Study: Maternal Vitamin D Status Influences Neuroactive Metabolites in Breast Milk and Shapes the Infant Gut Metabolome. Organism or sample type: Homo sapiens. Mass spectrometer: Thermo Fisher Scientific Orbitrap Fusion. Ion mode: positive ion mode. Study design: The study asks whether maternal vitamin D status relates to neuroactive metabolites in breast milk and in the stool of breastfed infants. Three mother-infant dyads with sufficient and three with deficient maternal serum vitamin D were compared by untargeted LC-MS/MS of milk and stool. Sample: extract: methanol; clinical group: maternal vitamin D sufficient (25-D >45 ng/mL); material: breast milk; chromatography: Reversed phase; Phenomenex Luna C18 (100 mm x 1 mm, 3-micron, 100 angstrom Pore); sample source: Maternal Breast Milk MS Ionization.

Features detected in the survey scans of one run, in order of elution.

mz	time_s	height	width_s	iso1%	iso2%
142.991	2088	1.5e4	14	-	-
158.972	2088	1.5e4	9	-	-
455.268	2088	1.3e4	8	-	-
390.289	2088	1.3e4	9	61	-
167.013	2089	1.1e5	9	-	-
125.986	2089	8.8e4	10	-	-
471.830	2089	7.2e4	13	83	-
140.996	2089	3.6e4	15	-	-
339.345	2089	3.5e4	20	-	-
559.351	2089	3.2e4	7	41	-
329.699	2089	3.0e4	13	23	-
143.997	2089	2.8e4	10	-	-
290.716	2089	2.8e4	6	-	-
485.383	2089	2.5e4	14	-	-
102.536	2089	2.0e4	12	-	-
357.140	2089	1.8e4	19	-	-
459.394	2089	1.7e4	12	-	-
168.980	2089	1.5e4	9	-	-
225.648	2089	3.7e4	10	34	-
208.021	2090	2.7e4	18	-	-
256.647	2090	2.2e4	12	-	-
109.522	2090	5.6e4	13	-	-
100.014	2090	3.7e4	17	-	-
353.139	2090	2.1e4	13	-	-
124.964	2090	1.5e4	18	-	-
257.177	2091	3.0e4	5	31	-
349.739	2091	2.6e4	10	58	-
318.717	2091	2.4e4	9	36	-
226.155	2091	2.2e4	14	-	-
205.642	2091	1.3e4	7	-	-
111.519	2091	2.2e4	16	-	-
286.676	2091	1.9e4	11	42	-
495.873	2091	1.9e4	10	-	-
504.858	2091	1.5e4	6	-	-
184.002	2092	1.1e5	19	-	-
165.983	2092	6.5e4	4	-	-
503.359	2092	3.6e4	10	91	-
299.202	2092	2.9e4	11	55	-
143.959	2092	2.6e4	14	-	-
138.980	2092	2.2e4	19	-	-
